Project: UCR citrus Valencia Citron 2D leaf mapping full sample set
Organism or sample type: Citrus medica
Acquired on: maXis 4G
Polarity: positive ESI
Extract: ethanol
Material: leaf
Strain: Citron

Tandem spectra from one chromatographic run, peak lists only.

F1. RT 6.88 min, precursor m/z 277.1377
m/z (Th)	abundance
277.1358	100
156.0372	48
221.1201	15
194.0561	14
206.0846	14
261.2238	13
79.0561	12
254.1244	11
196.1126	10
107.0831	10
247.9184	10
128.9465	9
131.0011	9
195.9158	9
213.9160	9
206.0023	9
165.0541	8
232.9457	8
251.1035	8
135.1151	8
149.0128	8
244.0538	8

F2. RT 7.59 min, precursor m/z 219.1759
m/z (Th)	abundance
219.1774	100
212.1471	18
203.1389	12
200.0004	9
174.0737	9
167.9693	8
177.0209	8
198.9599	8
160.0423	8
195.9546	8
111.1173	7
195.0374	7
128.9497	7
122.0719	7
194.9856	6
174.9065	6
158.9339	5
192.0456	5
203.9364	5
208.0522	5
194.1108	5
178.0115	5

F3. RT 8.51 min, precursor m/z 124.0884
m/z (Th)	abundance
124.0881	100
115.9677	10

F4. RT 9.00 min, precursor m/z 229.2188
m/z (Th)	abundance
229.2182	100
212.1479	43
95.0873	24
185.1255	22
169.0526	16
171.1075	16
101.0584	15
168.0994	14
157.1217	12
196.9507	11
203.1466	10
205.0143	10
173.1511	10
210.0799	10
210.9727	10
167.8986	8
173.0202	8
221.1445	8
177.0239	7
163.9680	6
172.9712	5
185.9941	5

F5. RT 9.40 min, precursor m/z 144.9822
m/z (Th)	abundance
144.9840	100
121.9675	36
84.9612	18
131.0284	11
75.9427	10
134.9570	9
112.0727	8
135.9763	7
133.9633	5

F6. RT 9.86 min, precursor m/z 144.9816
m/z (Th)	abundance
144.9810	100
121.9681	69
131.9606	14
121.9436	9
84.9536	8

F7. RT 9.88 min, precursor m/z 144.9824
m/z (Th)	abundance
144.9843	100
121.9653	64
104.0470	8
84.9610	7
123.9645	7
122.0193	6

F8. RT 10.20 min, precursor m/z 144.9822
m/z (Th)	abundance
121.9675	100
144.9807	72
131.9602	16
104.0453	9
85.0378	4

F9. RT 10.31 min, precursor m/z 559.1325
m/z (Th)	abundance
559.1310	100
372.1077	2
501.6078	2
297.0861	2
462.0345	2
168.0414	2
205.0173	2
227.0296	2
223.0658	1
516.1430	1
548.3685	1
547.3628	1
285.0485	1
337.1274	1
374.0975	1
430.9232	1
455.1029	1
268.9674	1
358.0756	1
373.0967	1
549.7045	1
240.0064	1

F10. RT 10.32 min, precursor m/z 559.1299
m/z (Th)	abundance
559.1320	100
373.1031	3
209.0535	2
532.9824	2
543.3586	2
267.9951	2
445.2467	2
556.1602	1
555.3320	1
301.0673	1
427.9337	1
452.8938	1
528.1653	1
539.0134	1
357.8777	1
375.0680	1
547.8592	1
117.9590	1
227.0681	1
358.0633	1
539.3850	1
225.0633	1

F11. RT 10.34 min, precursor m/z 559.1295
m/z (Th)	abundance
559.1312	100
360.9632	4
437.8298	4
431.8184	3
391.8846	3
541.5382	3
354.1225	3
453.9872	3
471.9717	3
282.8220	3
211.0890	3
425.7687	3
362.1668	2
522.1265	2
254.0761	2
557.3823	2
557.5186	2
356.0809	2
549.9081	2
389.2298	2
262.1351	2
235.9273	2

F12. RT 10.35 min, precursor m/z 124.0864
m/z (Th)	abundance
124.0879	100
83.0611	10

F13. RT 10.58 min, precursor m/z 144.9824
m/z (Th)	abundance
121.9658	100
144.9846	84
131.9622	39
122.9653	27
123.9634	17
103.9603	16
119.9740	5
132.9681	4

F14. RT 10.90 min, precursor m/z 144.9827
m/z (Th)	abundance
121.9664	100
144.9803	59
131.9599	25
85.0442	13
123.9647	13

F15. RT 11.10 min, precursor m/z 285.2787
m/z (Th)	abundance
285.2823	100
243.8788	22
209.1880	16
261.8972	12
153.1182	12
243.2482	10
87.9770	9
101.0574	9
218.8719	9
116.9669	8
266.2477	8
228.8868	8
173.9183	7
184.9012	7
173.1548	7
233.8914	7

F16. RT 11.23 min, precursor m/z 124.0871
m/z (Th)	abundance
124.0871	100
115.9646	4

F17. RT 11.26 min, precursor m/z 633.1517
m/z (Th)	abundance
633.1492	100
373.1006	4
371.0990	3
223.0718	3
233.0337	2
372.1068	2
299.0796	2
200.9539	2
225.0587	2
582.6694	2
195.9742	1
375.0931	1
226.0638	1
299.0531	1
300.0810	1
356.0771	1
359.0287	1
287.0067	1
299.0375	1
325.2210	1
374.1040	1
419.2499	1

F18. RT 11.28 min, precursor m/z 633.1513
m/z (Th)	abundance
633.1509	100
217.0038	9
295.9048	9
565.9997	8
594.9745	8
576.2709	7
301.0579	6
240.0432	5
319.9684	5
511.3700	5
625.3213	5
630.4071	4
501.7280	4

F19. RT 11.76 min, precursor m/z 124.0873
m/z (Th)	abundance
124.0872	100
123.0917	23
123.9641	20
124.0353	7

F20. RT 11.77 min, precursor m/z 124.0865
m/z (Th)	abundance
124.0863	100
124.0374	19
123.0888	10
122.9753	6
123.9637	3
124.1658	2

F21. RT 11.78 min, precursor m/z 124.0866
m/z (Th)	abundance
124.0867	100
102.9577	2

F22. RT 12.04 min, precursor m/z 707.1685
m/z (Th)	abundance
707.1727	100
371.1058	5
355.0712	4
244.0771	3
286.0130	3
358.0742	3
431.0948	3
208.0492	2
429.0839	2
149.0403	2
180.9563	2
553.1121	2
272.1185	2
658.7771	2
161.0637	2
225.0572	2
298.0865	2
343.9928	2
235.9612	2
287.0038	2
462.7326	2
361.8763	2

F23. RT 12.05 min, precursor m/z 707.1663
m/z (Th)	abundance
707.1694	100
299.0726	5
300.0711	5
431.0941	5
551.7141	4
521.1420	4
404.7427	3
701.3290	3
223.0676	3
301.0554	3
88.9794	3
364.7804	3
571.8904	3
295.9018	3
637.5685	3
298.0684	3
373.1024	3
466.8186	3
599.7415	3
613.5294	3
624.0321	3
286.0075	2

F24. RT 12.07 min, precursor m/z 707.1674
m/z (Th)	abundance
707.1723	100
532.7272	11
194.0019	11
243.0603	10
175.0064	10
225.0441	10
579.9813	9
237.9883	9
693.6450	9
446.8799	8
343.7706	8
547.7307	8
462.8506	7
173.9889	7
200.0415	7
300.0629	7
335.8500	7
667.8590	7
87.9765	6
371.0823	6
538.0517	6
691.6957	6

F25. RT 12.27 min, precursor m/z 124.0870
m/z (Th)	abundance
124.0870	100
84.0444	3

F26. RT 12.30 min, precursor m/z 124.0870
m/z (Th)	abundance
124.0875	100
83.0633	3

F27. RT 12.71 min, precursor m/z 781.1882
m/z (Th)	abundance
781.1875	100
300.0609	4
373.1002	3
445.1199	3
361.0288	3
446.1210	3
447.1243	3
223.0577	2
116.0678	2
301.0691	2
281.0521	2
356.0762	2
371.0984	2
225.0434	2
429.0863	2
285.0038	2
299.0573	2
503.1054	2
224.0633	2
372.0989	1
778.2253	1
239.0955	1

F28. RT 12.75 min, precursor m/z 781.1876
m/z (Th)	abundance
781.1972	100
778.7587	14
225.0331	13
299.0706	11
268.0170	11
446.1682	10
779.5101	10
185.8881	10
149.0440	9
615.9968	9
713.7360	9
779.1768	9
301.0585	8
355.0786	8
611.8704	8
777.2567	8
372.1194	8
388.7859	8
477.8374	7
503.1248	7
328.7780	7
431.1446	7

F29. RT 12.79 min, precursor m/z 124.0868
m/z (Th)	abundance
124.0863	100
82.0292	1

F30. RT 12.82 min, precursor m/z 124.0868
m/z (Th)	abundance
124.0867	100
105.9500	1

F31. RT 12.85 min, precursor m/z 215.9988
m/z (Th)	abundance
173.9889	100
87.9753	35
215.9958	21
155.0888	16
202.9743	14
171.0642	13
174.9526	11
175.9802	11
197.0913	11
214.1470	11
214.2320	11
169.9527	11
189.1514	10
197.1319	10
178.0547	9
135.0617	9
176.9902	9
123.0392	8

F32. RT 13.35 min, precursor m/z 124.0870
m/z (Th)	abundance
124.0872	100
123.9632	11
124.0370	5
123.0893	4
123.0407	2

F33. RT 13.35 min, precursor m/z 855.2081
m/z (Th)	abundance
855.2070	100
355.0742	12
373.1090	12
299.0644	11
356.0742	10
223.0646	10
372.1048	8
357.0683	8
361.0261	7
371.0963	7
297.0873	6
167.0638	6
281.0487	6
445.1223	6
224.0702	5
291.0689	5
149.0451	5
225.0753	5
447.1150	4
286.9986	4
301.0642	4
853.5354	4

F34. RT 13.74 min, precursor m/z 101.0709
m/z (Th)	abundance
101.0712	100
89.0018	9

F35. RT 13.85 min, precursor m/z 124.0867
m/z (Th)	abundance
124.0869	100
84.0457	1

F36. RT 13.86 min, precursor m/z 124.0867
m/z (Th)	abundance
124.0865	100
123.9641	11
124.0353	8
123.0902	7

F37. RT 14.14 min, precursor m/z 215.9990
m/z (Th)	abundance
173.9875	100
215.9988	33
87.9750	25
184.8920	7
115.0469	6
172.9952	6
114.0644	6
193.0084	6
174.9899	5
90.9761	5
97.0535	5
107.9670	5
214.1045	5
181.1206	4
179.9761	4

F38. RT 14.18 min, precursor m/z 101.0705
m/z (Th)	abundance
101.0700	100
100.1143	14
100.0574	14
100.5566	11

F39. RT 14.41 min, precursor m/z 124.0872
m/z (Th)	abundance
124.0887	100
107.0590	2
98.0615	2
84.0542	1

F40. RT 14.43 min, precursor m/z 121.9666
m/z (Th)	abundance
121.9652	100
80.9413	5

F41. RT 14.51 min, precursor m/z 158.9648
m/z (Th)	abundance
90.9762	100

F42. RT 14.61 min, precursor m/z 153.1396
m/z (Th)	abundance
153.1399	100
125.1088	4

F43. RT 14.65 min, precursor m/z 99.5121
m/z (Th)	abundance
97.0092	100
88.0000	12
89.0004	11
98.0078	10
78.9999	7
83.0842	6

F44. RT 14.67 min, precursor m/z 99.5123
m/z (Th)	abundance
97.0093	100
88.0025	15
98.0062	11
78.9992	7
89.0037	7
74.9370	3
90.9652	3
96.9793	3

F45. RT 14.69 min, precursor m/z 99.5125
m/z (Th)	abundance
97.0096	100
88.0048	50
89.0014	24
98.0069	18
87.0023	9
96.0079	8

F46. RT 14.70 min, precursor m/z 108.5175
m/z (Th)	abundance
96.0097	100
87.0030	87
98.0135	44
86.0071	35
77.9979	29
97.0329	13
104.0187	12
77.0041	11
75.9486	9
79.9355	8
95.0541	8
100.9395	6
96.0492	6

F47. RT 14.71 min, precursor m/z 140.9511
m/z (Th)	abundance
140.9511	100
113.9646	14
117.0150	8
129.9779	8
98.0146	8
90.9498	7
119.9501	7
131.9485	7
84.9591	6
88.9313	6
126.9755	6
133.9747	6
116.9863	6
126.9344	6
129.9432	6
97.9688	5
98.9758	5
107.9493	5
114.9344	5
105.9348	5
132.9890	4
100.8918	3

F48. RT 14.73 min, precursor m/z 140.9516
m/z (Th)	abundance
140.9517	100
130.9658	15
118.9413	15
131.9676	9
90.9431	8
113.9611	7
84.9524	5
128.9555	5
99.9479	5
117.9477	5
123.9848	4
135.9541	4
126.9380	3
115.9664	3
119.9517	3
98.9733	3
133.9766	3
100.9426	2
97.9713	2
132.0149	2

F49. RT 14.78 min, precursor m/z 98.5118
m/z (Th)	abundance
87.0036	100
96.0091	89
88.0255	14
88.0035	13
97.0095	9
93.0048	7
77.9987	5
95.0098	5
91.9451	5
96.8535	5

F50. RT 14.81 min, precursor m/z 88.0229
m/z (Th)	abundance
86.0051	100
77.9957	64
76.0127	35

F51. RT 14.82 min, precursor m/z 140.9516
m/z (Th)	abundance
140.9521	100
98.9706	12
113.9646	12
126.0146	10
112.9520	9
115.9781	8
90.9549	7
108.9562	7
130.9685	7
118.0320	6
120.0268	6
111.9685	5
113.9370	5
89.9413	5
117.9432	5
131.9730	5
118.9343	5
88.9520	4
118.9646	4
84.9577	3
117.9585	3

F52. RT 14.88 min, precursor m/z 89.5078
m/z (Th)	abundance
87.0038	100
77.9990	10
86.0063	8
88.0043	2

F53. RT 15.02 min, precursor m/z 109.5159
m/z (Th)	abundance
87.0041	100
96.0094	34
77.9982	13
88.0041	8
97.0092	8
99.0131	5
86.0055	5
90.9473	5
95.0117	5
99.9490	4
